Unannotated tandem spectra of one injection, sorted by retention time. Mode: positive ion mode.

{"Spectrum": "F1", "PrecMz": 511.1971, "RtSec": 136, "msms": [[104.1078, 62], [105.1110, 27], [184.0726, 293], [185.0758, 82], [328.2969, 23], [451.3043, 16], [455.1366, 327], [492.3572, 15], [493.3462, 150], [511.1956, 999]]}

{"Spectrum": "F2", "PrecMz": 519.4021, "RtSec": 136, "msms": [[104.1068, 31], [239.1604, 34], [369.2830, 34], [459.1953, 29], [459.2517, 42], [460.2518, 286], [465.3681, 26], [475.3740, 41], [501.3944, 57], [519.3995, 999]]}

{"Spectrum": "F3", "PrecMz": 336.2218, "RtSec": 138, "msms": [[123.0780, 16], [149.0181, 17], [255.1721, 17], [294.2617, 48], [295.1931, 999], [295.2272, 18], [313.1917, 12], [313.2065, 62], [319.2622, 19], [319.2847, 38]]}

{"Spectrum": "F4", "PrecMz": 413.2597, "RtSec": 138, "msms": [[59.0625, 95], [133.0651, 144], [295.1952, 999], [301.1456, 116], [353.1387, 176], [353.2345, 284], [354.2255, 88], [355.2170, 88], [363.2978, 40], [395.3593, 41]]}

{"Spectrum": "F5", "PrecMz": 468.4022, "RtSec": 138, "msms": [[369.3577, 61], [391.3572, 130], [397.3401, 149], [405.3636, 198], [405.3834, 69], [415.3566, 999], [433.3634, 725], [451.3368, 45], [451.3733, 391], [468.4051, 559]]}

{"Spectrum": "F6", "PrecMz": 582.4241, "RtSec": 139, "msms": [[184.0732, 313], [506.3570, 29], [524.3702, 999], [547.4276, 17], [582.4260, 220]]}

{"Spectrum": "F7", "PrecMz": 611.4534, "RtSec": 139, "msms": [[295.1941, 479], [404.3580, 248], [524.3685, 239], [540.4443, 215], [551.4302, 440], [558.4491, 224], [558.4747, 197], [576.4702, 884], [594.4852, 999], [611.4619, 217]]}

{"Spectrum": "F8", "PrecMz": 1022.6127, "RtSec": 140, "msms": [[492.3464, 999], [530.3700, 34], [546.3538, 377], [547.3494, 113], [548.3453, 37], [548.3797, 20], [562.3420, 15], [962.4274, 19], [962.4785, 22], [1022.6211, 364]]}

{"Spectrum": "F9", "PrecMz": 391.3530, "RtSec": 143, "msms": [[71.0871, 22], [113.1317, 24], [121.0284, 34], [149.0230, 999], [167.0326, 146], [235.1477, 24], [279.1618, 101], [331.0346, 31], [331.1408, 49], [391.3543, 257]]}

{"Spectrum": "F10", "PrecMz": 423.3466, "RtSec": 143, "msms": [[282.1612, 21], [321.2062, 88], [321.2281, 67], [322.2166, 505], [323.2152, 37], [363.2860, 24], [382.2357, 130], [405.3510, 63], [405.3801, 67], [423.3425, 999]]}

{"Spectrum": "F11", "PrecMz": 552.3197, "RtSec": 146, "msms": [[88.1154, 121], [184.0735, 272], [455.1340, 129], [494.3600, 338], [496.3275, 131], [499.4209, 184], [511.2085, 199], [517.4451, 129], [535.4246, 109], [552.3201, 999]]}

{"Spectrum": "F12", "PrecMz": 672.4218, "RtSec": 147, "msms": [[133.0868, 25], [184.0725, 55], [459.2849, 55], [489.3541, 145], [547.0168, 22], [559.0680, 21], [613.3523, 120], [637.4488, 24], [655.5056, 75], [672.4203, 999]]}

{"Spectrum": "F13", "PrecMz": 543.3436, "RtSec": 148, "msms": [[104.1067, 55], [162.9453, 16], [323.2265, 12], [341.3070, 38], [459.2144, 30], [504.8007, 14], [506.2952, 25], [506.3616, 115], [513.8068, 44], [543.3436, 999]]}

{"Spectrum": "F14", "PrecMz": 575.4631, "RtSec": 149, "msms": [[149.0251, 75], [205.0836, 50], [206.0907, 47], [279.1618, 82], [280.1639, 60], [403.3601, 85], [461.3532, 62], [546.3516, 59], [557.4552, 366], [575.4673, 999]]}

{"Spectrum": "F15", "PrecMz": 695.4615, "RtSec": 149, "msms": [[104.1074, 135], [524.8069, 54], [546.3566, 97], [554.3345, 999], [554.8344, 64], [580.5330, 340], [605.1943, 151], [635.4633, 69], [664.2586, 103], [695.4659, 392]]}

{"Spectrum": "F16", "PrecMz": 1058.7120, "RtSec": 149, "msms": [[524.3669, 50], [538.3909, 6], [546.3548, 25], [547.3505, 6], [797.0541, 6], [1047.7299, 198], [1048.7053, 6], [1048.7397, 19], [1055.3622, 9], [1058.7205, 999]]}

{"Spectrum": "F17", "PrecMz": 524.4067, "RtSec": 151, "msms": [[86.0976, 63], [104.1074, 212], [125.0001, 110], [166.0629, 56], [184.0728, 667], [258.1105, 92], [341.3055, 184], [447.2874, 87], [506.3597, 999], [522.7072, 98]]}

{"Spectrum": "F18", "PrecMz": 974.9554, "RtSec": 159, "msms": [[581.2412, 124], [637.3046, 999], [638.3065, 161], [639.3116, 63], [640.3196, 34], [654.3283, 196], [655.3369, 38], [659.2870, 741], [660.2861, 48], [974.9562, 638]]}

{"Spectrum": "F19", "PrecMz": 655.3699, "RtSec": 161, "msms": [[337.0243, 26], [393.0865, 27], [394.0901, 22], [470.1207, 19], [525.1801, 50], [526.1830, 106], [581.2424, 111], [582.2449, 326], [637.3046, 56], [638.3073, 999]]}

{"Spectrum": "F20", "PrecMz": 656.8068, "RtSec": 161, "msms": [[527.1840, 83], [581.2427, 126], [582.2461, 104], [583.2489, 370], [637.3059, 388], [638.3064, 48], [639.3109, 999], [640.3152, 163], [654.3282, 59], [656.8054, 114]]}

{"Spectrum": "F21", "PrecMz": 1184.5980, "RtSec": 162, "msms": [[119.0854, 27], [397.2020, 47], [411.1797, 29], [531.2741, 999], [546.3511, 29], [547.3571, 42], [548.2986, 108], [637.3024, 115], [654.3331, 46], [1184.6046, 593]]}

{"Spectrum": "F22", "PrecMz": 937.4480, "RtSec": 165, "msms": [[301.1407, 375], [659.2849, 999], [937.4365, 874]]}

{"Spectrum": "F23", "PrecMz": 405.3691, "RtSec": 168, "msms": [[59.0630, 131], [95.0897, 22], [265.2080, 15], [280.9877, 16], [293.2316, 16], [305.1743, 16], [345.2221, 17], [370.3482, 18], [388.1792, 37], [405.3652, 999]]}

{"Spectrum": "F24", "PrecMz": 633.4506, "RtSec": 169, "msms": [[59.0626, 76], [102.1288, 18], [103.0861, 39], [353.1987, 21], [531.2668, 11], [571.1734, 11], [597.4586, 11], [616.1719, 33], [631.4902, 14], [633.4495, 999]]}

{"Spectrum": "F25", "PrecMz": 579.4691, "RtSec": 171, "msms": [[59.0632, 20], [279.2325, 31], [300.2017, 15], [301.1403, 999], [419.3566, 12], [525.4562, 19], [543.3397, 11], [543.4831, 22], [561.4852, 125], [570.9127, 17]]}

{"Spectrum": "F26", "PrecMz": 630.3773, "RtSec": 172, "msms": [[100.1132, 126], [119.0858, 72], [133.0660, 13], [383.2779, 14], [397.2065, 72], [531.2700, 448], [612.3669, 18], [612.4717, 18], [613.4641, 47], [630.3846, 999]]}

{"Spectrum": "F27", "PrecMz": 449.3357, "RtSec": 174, "msms": [[59.0620, 999], [413.3506, 85], [431.3428, 260]]}

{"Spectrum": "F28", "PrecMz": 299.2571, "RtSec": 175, "msms": [[130.9387, 812], [186.9985, 543], [243.0592, 813], [245.2319, 622], [263.1318, 322], [263.2408, 725], [281.2440, 999], [282.1592, 334], [282.2699, 500], [282.2879, 500]]}

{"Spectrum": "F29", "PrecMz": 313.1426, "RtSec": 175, "msms": [[65.0417, 23], [81.0729, 29], [91.0544, 758], [121.0311, 63], [149.0238, 999], [205.0875, 330], [211.1511, 47], [212.0771, 47], [239.0752, 101], [277.2195, 54]]}

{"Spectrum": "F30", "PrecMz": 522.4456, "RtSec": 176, "msms": [[104.1095, 145], [184.0726, 754], [293.2552, 80], [445.3812, 84], [469.4041, 697], [487.4128, 653], [504.3391, 369], [504.4097, 105], [504.4316, 111], [505.4221, 999]]}

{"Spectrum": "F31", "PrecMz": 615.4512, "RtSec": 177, "msms": [[263.2392, 47], [281.2475, 177], [282.2498, 165], [299.2583, 64], [300.2610, 57], [317.2677, 141], [318.2712, 135], [580.4965, 122], [598.5118, 125], [615.4522, 999]]}

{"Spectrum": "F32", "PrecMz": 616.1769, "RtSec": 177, "msms": [[264.2442, 16], [281.2465, 26], [282.2540, 31], [300.2589, 19], [317.2717, 19], [318.2757, 36], [557.1608, 83], [581.5117, 37], [599.5190, 16], [616.1766, 999]]}

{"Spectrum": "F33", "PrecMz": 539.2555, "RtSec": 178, "msms": [[159.0794, 170], [175.0160, 49], [184.0709, 129], [185.0753, 39], [231.0789, 46], [483.1853, 108], [504.4102, 52], [521.3815, 61], [522.4253, 155], [539.2527, 999]]}

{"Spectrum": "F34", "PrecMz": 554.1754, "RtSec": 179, "msms": [[207.0317, 85], [223.0630, 253], [266.9984, 161], [281.0492, 224], [297.0821, 63], [355.0693, 654], [371.1015, 999], [519.1381, 49], [537.1494, 107], [554.1714, 330]]}

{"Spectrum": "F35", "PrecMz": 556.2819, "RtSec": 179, "msms": [[159.0799, 139], [223.0640, 110], [355.0677, 132], [357.0677, 379], [371.1002, 209], [372.1023, 123], [373.0995, 584], [539.1503, 94], [539.2535, 999], [556.2759, 127]]}

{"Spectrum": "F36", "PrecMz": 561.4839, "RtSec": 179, "msms": [[59.0619, 12], [405.3700, 15], [413.3468, 13], [477.4136, 15], [501.3062, 15], [502.2922, 145], [525.4573, 36], [543.3643, 13], [543.4764, 83], [561.4886, 999]]}

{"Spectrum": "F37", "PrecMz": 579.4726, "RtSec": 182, "msms": [[59.0618, 61], [171.1029, 17], [300.2065, 14], [301.0686, 14], [301.1397, 999], [433.3510, 16], [525.4613, 15], [543.4791, 73], [561.4893, 207], [579.4801, 940]]}

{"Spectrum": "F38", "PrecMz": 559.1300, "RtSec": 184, "msms": [[59.0620, 9], [268.9993, 6], [358.0671, 17], [359.0751, 9], [374.1005, 15], [375.0972, 30], [376.1071, 14], [541.4660, 7], [557.3290, 7], [559.1316, 999]]}

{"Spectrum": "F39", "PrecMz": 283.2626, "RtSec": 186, "msms": [[69.0690, 173], [71.0879, 147], [121.1029, 230], [151.0311, 256], [163.1444, 178], [182.0787, 188], [183.1004, 188], [241.2147, 216], [265.2607, 113], [283.2657, 999]]}

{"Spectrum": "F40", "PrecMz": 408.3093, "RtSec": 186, "msms": [[149.0235, 446], [167.0361, 81], [195.1208, 80], [206.1523, 92], [221.1772, 280], [250.1794, 392], [266.1745, 196], [391.2835, 358], [391.3343, 88], [408.3080, 999]]}

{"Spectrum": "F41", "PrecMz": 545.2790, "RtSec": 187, "msms": [[165.0323, 30], [183.0411, 161], [229.0009, 315], [295.2222, 50], [321.2341, 115], [379.0945, 78], [435.1688, 999], [485.3558, 38], [527.4121, 50], [545.2821, 606]]}

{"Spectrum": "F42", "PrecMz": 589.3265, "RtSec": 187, "msms": [[59.0625, 165], [276.1935, 6], [281.2383, 6], [319.2284, 6], [529.3148, 6], [544.3541, 6], [572.4360, 10], [589.3275, 999]]}

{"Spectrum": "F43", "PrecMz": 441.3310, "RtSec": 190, "msms": [[59.0634, 17], [323.2252, 156], [340.2081, 10], [381.1834, 13], [381.2827, 16], [383.2568, 11], [383.3074, 13], [405.3780, 11], [406.3724, 136], [441.3316, 999]]}

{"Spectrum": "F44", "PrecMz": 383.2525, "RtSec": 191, "msms": [[301.1402, 84], [322.1958, 18], [323.2260, 999], [324.2223, 17], [324.2321, 20], [341.2292, 23], [365.3228, 16], [383.2559, 802]]}

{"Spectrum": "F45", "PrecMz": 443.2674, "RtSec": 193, "msms": [[309.2114, 417], [311.1349, 17], [323.2263, 999], [327.2073, 14], [327.2266, 16], [341.2405, 65], [383.2448, 224], [383.2764, 72], [443.2622, 739]]}

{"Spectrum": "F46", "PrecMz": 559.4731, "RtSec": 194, "msms": [[59.0623, 29], [305.2457, 19], [370.3527, 16], [397.3193, 15], [489.3968, 16], [500.3399, 24], [523.4604, 56], [541.4565, 17], [541.4745, 42], [559.4688, 999]]}

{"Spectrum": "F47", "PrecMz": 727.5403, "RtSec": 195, "msms": [[309.2093, 123], [323.2241, 49], [383.2513, 55], [443.2660, 199], [607.4989, 43], [667.5211, 999], [668.5190, 11], [727.5443, 109]]}

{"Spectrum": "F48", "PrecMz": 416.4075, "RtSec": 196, "msms": [[119.0826, 96], [163.1496, 82], [281.2470, 109], [299.2640, 97], [345.3600, 117], [363.3648, 222], [381.3732, 999], [399.2592, 88], [399.3426, 251], [416.4054, 94]]}

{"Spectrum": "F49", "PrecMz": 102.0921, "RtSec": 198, "msms": [[59.8995, 18], [60.0463, 970], [60.0830, 202], [84.0839, 20], [102.0912, 999]]}

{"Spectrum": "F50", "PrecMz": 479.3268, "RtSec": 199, "msms": [[59.0620, 185], [88.1126, 290], [89.1162, 73], [140.0714, 26], [176.0694, 22], [309.2080, 70], [443.3751, 214], [461.3782, 309], [461.4141, 69], [479.3235, 999]]}

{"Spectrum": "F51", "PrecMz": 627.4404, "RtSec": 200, "msms": [[59.0632, 69], [97.0716, 41], [349.2696, 58], [413.2760, 28], [567.2354, 52], [567.3473, 30], [591.4158, 34], [592.5095, 50], [610.4010, 26], [627.4394, 999]]}

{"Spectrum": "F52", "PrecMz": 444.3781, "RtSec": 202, "msms": [[59.0624, 351], [324.2133, 18], [324.2341, 87], [381.3621, 34], [381.3834, 22], [384.2407, 19], [409.3610, 48], [427.3401, 20], [427.3782, 57], [444.3810, 999]]}

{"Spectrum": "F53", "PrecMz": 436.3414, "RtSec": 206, "msms": [[149.0203, 320], [167.0339, 107], [261.1570, 63], [279.1613, 245], [377.1334, 76], [391.2724, 77], [391.2933, 265], [418.3728, 60], [419.3712, 210], [436.3470, 999]]}

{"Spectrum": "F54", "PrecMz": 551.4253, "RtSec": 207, "msms": [[415.3528, 19], [417.3702, 32], [431.2449, 43], [491.2534, 32], [497.4348, 72], [515.4453, 66], [516.4597, 22], [533.4581, 176], [534.4605, 29], [551.4228, 999]]}

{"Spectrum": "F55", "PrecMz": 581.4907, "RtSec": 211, "msms": [[59.0628, 813], [301.1362, 643], [302.1471, 999], [303.1463, 753], [527.4849, 284], [545.4935, 599], [546.5005, 255], [563.4934, 874], [563.5281, 305], [564.4924, 293]]}

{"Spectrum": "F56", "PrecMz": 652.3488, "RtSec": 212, "msms": [[88.1129, 180], [171.1415, 24], [227.1980, 24], [262.1208, 41], [301.1376, 14], [617.1838, 26], [635.2759, 33], [635.3204, 58], [635.5071, 20], [652.3549, 999]]}

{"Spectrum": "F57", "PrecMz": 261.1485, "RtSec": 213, "msms": [[54.9919, 68], [98.9764, 999], [99.9778, 137], [141.0059, 217], [159.0354, 173], [159.9998, 58], [201.0598, 194]]}

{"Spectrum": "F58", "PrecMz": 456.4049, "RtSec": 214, "msms": [[85.0304, 35], [102.1251, 25], [397.3121, 43], [407.3442, 44], [414.2749, 33], [415.2578, 22], [415.2821, 220], [421.3764, 22], [439.3736, 102], [456.4040, 999]]}

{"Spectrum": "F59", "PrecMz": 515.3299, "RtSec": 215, "msms": [[100.1093, 25], [125.1068, 36], [414.2668, 52], [453.3113, 24], [453.3352, 80], [455.2285, 26], [455.3200, 37], [471.3439, 262], [480.3587, 23], [515.3344, 999]]}

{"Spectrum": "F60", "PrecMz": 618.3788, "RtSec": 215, "msms": [[88.1135, 109], [327.1739, 23], [339.3431, 36], [402.3412, 17], [455.3610, 13], [559.1685, 31], [601.4571, 20], [601.5038, 31], [616.2265, 21], [618.3743, 999]]}

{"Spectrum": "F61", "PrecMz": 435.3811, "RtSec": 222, "msms": [[88.1111, 13], [211.0835, 34], [212.0818, 44], [261.0389, 11], [305.1088, 18], [377.1245, 20], [417.3692, 31], [417.3868, 21], [418.2500, 100], [435.3780, 999]]}

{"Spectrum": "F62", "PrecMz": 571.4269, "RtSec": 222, "msms": [[413.2693, 132], [451.3422, 62], [490.4827, 102], [508.4744, 74], [511.3987, 82], [536.4804, 91], [554.3770, 103], [554.4958, 77], [562.9136, 129], [571.4284, 999]]}

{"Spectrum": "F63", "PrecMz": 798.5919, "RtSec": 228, "msms": [[113.1322, 17], [149.0223, 153], [167.0329, 49], [184.0718, 54], [261.1470, 31], [279.1576, 84], [391.2826, 999], [408.3102, 38], [780.5511, 252]]}

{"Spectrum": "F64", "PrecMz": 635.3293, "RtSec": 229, "msms": [[59.0631, 38], [219.1735, 39], [271.2073, 19], [335.1830, 27], [361.0966, 21], [467.1394, 66], [523.2032, 143], [579.2619, 204], [618.4354, 24], [635.3274, 999]]}

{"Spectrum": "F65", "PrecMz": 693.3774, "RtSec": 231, "msms": [[301.1380, 302], [302.1453, 358], [303.1488, 162], [413.2672, 566], [414.2697, 999], [415.2717, 908], [633.1578, 75], [633.2573, 56], [633.4354, 98], [657.4510, 83]]}

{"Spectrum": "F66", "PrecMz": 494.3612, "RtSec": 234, "msms": [[102.1286, 45], [103.1334, 22], [322.3474, 275], [340.3546, 135], [391.2753, 25], [420.3138, 26], [476.2302, 27], [476.3381, 61], [476.3574, 40], [494.3564, 999]]}

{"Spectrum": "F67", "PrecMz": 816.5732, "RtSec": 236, "msms": [[184.0731, 106], [185.0753, 5], [676.4566, 5], [716.4971, 5], [798.5598, 162], [816.5748, 999]]}

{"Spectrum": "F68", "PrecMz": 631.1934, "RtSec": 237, "msms": [[355.0694, 140], [356.0701, 250], [357.0682, 272], [358.0695, 326], [371.1000, 133], [372.1019, 330], [373.0996, 396], [374.0999, 417], [448.1186, 175], [631.1926, 999]]}

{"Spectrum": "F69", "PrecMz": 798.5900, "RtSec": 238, "msms": [[113.1320, 18], [149.0221, 121], [167.0330, 45], [184.0734, 61], [261.1484, 28], [279.1573, 65], [390.0453, 12], [391.2830, 999], [408.3085, 35], [780.5557, 285]]}

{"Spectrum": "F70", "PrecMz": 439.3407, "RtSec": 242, "msms": [[317.3138, 160], [333.3135, 353], [351.3285, 200], [361.3082, 156], [379.3264, 84], [395.3516, 201], [398.2959, 157], [404.3588, 68], [421.3512, 92], [439.3469, 999]]}

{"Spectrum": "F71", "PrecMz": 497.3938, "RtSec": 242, "msms": [[59.0625, 243], [184.0727, 109], [185.0811, 24], [281.1652, 13], [377.1205, 15], [413.2650, 24], [415.2715, 74], [479.3194, 55], [480.4210, 17], [497.3944, 999]]}

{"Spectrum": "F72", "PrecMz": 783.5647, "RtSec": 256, "msms": [[184.0735, 71], [185.0755, 12], [392.0546, 7], [393.2972, 402], [413.2650, 184], [724.4833, 12], [727.3873, 8], [765.5267, 23], [766.5804, 8], [783.5720, 999]]}

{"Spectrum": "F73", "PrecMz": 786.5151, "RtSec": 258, "msms": [[59.0627, 36], [184.0730, 114], [396.2967, 13], [768.5474, 59], [786.5206, 999]]}

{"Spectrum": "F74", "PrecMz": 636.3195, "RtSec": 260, "msms": [[184.0704, 10], [361.1638, 11], [533.2201, 16], [563.2397, 26], [589.2885, 104], [619.2939, 999], [636.3223, 107]]}

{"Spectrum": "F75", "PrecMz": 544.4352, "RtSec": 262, "msms": [[116.0708, 100], [165.0906, 355], [184.0746, 22], [309.2766, 12], [413.2687, 20], [429.3700, 87], [485.2641, 15], [509.3334, 18], [509.3965, 12], [544.4363, 999]]}

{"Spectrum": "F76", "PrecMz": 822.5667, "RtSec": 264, "msms": [[184.0724, 159], [639.4985, 10], [763.4874, 18], [804.5530, 868], [822.5574, 999]]}

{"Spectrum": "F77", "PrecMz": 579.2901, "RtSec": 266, "msms": [[301.1401, 999], [525.4736, 12], [526.4754, 17], [543.4703, 19], [544.4830, 36], [561.4905, 64], [562.4966, 150], [579.2934, 234]]}

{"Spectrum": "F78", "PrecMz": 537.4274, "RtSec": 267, "msms": [[59.0623, 999], [223.0643, 638], [265.0156, 293], [281.0462, 980], [477.3242, 344], [479.2009, 344], [519.4536, 597], [519.4969, 205], [520.3562, 205], [521.0969, 256]]}

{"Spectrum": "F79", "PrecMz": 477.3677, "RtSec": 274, "msms": [[59.0626, 225], [223.0516, 146], [271.2042, 157], [279.1140, 211], [305.0330, 116], [335.1774, 393], [361.0957, 301], [417.1589, 961], [436.3096, 82], [477.3696, 999]]}

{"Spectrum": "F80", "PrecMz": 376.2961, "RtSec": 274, "msms": [[57.0706, 33], [109.1001, 46], [256.9669, 48], [267.2678, 54], [327.3056, 39], [341.2996, 322], [359.3139, 181], [359.3435, 80], [359.3649, 41], [376.2952, 999]]}

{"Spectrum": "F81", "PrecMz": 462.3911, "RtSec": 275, "msms": [[151.0754, 58], [164.9826, 63], [179.0034, 97], [203.1062, 67], [247.0652, 79], [427.2511, 999], [427.3648, 92], [444.3853, 820], [445.2658, 49], [462.3936, 684]]}

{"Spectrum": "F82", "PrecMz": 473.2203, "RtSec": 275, "msms": [[147.0201, 119], [147.1178, 35], [159.0199, 17], [165.0298, 43], [210.9920, 30], [229.0027, 44], [305.0355, 44], [361.0961, 106], [417.1593, 999], [473.2216, 514]]}

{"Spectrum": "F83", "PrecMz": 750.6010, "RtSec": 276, "msms": [[301.1449, 20], [360.3167, 16], [413.2650, 999], [692.5356, 10], [750.5977, 337]]}

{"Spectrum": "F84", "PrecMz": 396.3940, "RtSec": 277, "msms": [[59.0623, 999], [118.0880, 52], [118.1236, 26], [172.0347, 19], [197.1226, 20], [277.1533, 32], [338.3426, 80], [379.2770, 19], [379.3320, 37], [396.3940, 953]]}

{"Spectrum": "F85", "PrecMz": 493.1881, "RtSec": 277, "msms": [[102.1279, 175], [103.0882, 34], [103.1336, 76], [159.0780, 62], [223.0512, 227], [279.1107, 38], [392.2864, 29], [433.1580, 62], [437.1105, 30], [493.1877, 999]]}

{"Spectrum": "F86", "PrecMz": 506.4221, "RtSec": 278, "msms": [[88.1124, 606], [157.1260, 71], [321.0254, 182], [321.1322, 79], [377.0906, 349], [377.1903, 75], [433.1483, 266], [489.2156, 418], [489.3051, 97], [506.4200, 999]]}

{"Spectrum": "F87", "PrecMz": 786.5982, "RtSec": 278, "msms": [[184.0716, 146], [597.5028, 14], [751.5049, 6], [768.5327, 32], [768.5603, 21], [768.5836, 6], [769.4846, 8], [786.5952, 999]]}

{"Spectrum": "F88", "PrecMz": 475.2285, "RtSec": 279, "msms": [[147.0175, 97], [147.1165, 55], [149.0205, 63], [306.0400, 70], [362.0950, 57], [363.1039, 79], [417.1644, 104], [418.1649, 288], [419.1633, 999], [475.2284, 778]]}

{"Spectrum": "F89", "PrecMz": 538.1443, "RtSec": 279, "msms": [[207.0332, 243], [223.0624, 551], [281.0504, 937], [297.0823, 77], [299.0622, 111], [400.9820, 64], [415.0386, 116], [503.1041, 327], [521.1176, 999], [538.1478, 446]]}

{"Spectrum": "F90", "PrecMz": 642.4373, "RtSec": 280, "msms": [[119.0864, 222], [239.2391, 88], [385.2957, 161], [467.3661, 68], [487.3381, 127], [505.3442, 230], [569.2602, 64], [625.3228, 251], [625.4080, 999], [642.4454, 798]]}

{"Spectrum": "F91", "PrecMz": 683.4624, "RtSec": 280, "msms": [[59.0626, 48], [336.1788, 29], [455.1307, 25], [510.1906, 63], [511.1926, 89], [566.2430, 44], [567.2611, 72], [622.3201, 90], [623.3199, 614], [683.4593, 999]]}

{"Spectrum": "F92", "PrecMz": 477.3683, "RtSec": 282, "msms": [[59.0616, 70], [215.1443, 124], [223.0512, 130], [241.0655, 54], [271.2061, 170], [279.1142, 308], [305.0312, 143], [335.1778, 505], [361.0954, 369], [417.1576, 999]]}

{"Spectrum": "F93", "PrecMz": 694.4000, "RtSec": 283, "msms": [[74.0977, 86], [335.1747, 11], [453.1179, 9], [509.1836, 40], [565.2351, 19], [565.2535, 14], [579.5331, 140], [621.3062, 436], [622.3137, 7], [694.3976, 999]]}

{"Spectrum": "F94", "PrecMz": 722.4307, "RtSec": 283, "msms": [[102.1283, 212], [279.1152, 11], [335.1769, 15], [433.1534, 17], [453.1228, 18], [509.1856, 79], [565.2467, 62], [621.3094, 999], [722.4207, 866]]}

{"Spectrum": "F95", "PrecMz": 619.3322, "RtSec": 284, "msms": [[339.2487, 204], [507.1659, 999]]}

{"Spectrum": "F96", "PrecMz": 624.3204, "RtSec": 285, "msms": [[223.0526, 20], [280.1169, 19], [337.1837, 19], [455.1309, 35], [456.1328, 29], [511.1889, 124], [512.1950, 178], [567.2521, 50], [568.2563, 169], [624.3195, 999]]}

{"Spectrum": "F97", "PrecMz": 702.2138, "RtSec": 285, "msms": [[223.0642, 138], [266.9972, 142], [281.0502, 187], [341.0183, 273], [355.0694, 654], [371.0996, 590], [429.0869, 469], [445.1184, 431], [667.1761, 119], [702.2092, 999]]}

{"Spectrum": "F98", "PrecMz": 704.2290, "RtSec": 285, "msms": [[343.0169, 535], [355.0696, 769], [356.0699, 499], [357.0664, 999], [371.1005, 830], [373.0994, 865], [431.0858, 802], [447.1171, 815], [644.2929, 701], [669.1752, 564]]}

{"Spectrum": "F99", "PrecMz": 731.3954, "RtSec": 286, "msms": [[111.0523, 59], [111.0923, 572], [184.0727, 286], [301.1186, 65], [463.3272, 35], [463.3371, 40], [621.2951, 104], [673.5204, 65], [713.4880, 877], [731.3942, 999]]}

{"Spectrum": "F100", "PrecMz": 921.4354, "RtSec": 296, "msms": [[301.1397, 393], [643.2917, 999], [921.4402, 878]]}

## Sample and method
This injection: method: QTOF positive mode; material: pooled human plasma standard; run type: standard
Project: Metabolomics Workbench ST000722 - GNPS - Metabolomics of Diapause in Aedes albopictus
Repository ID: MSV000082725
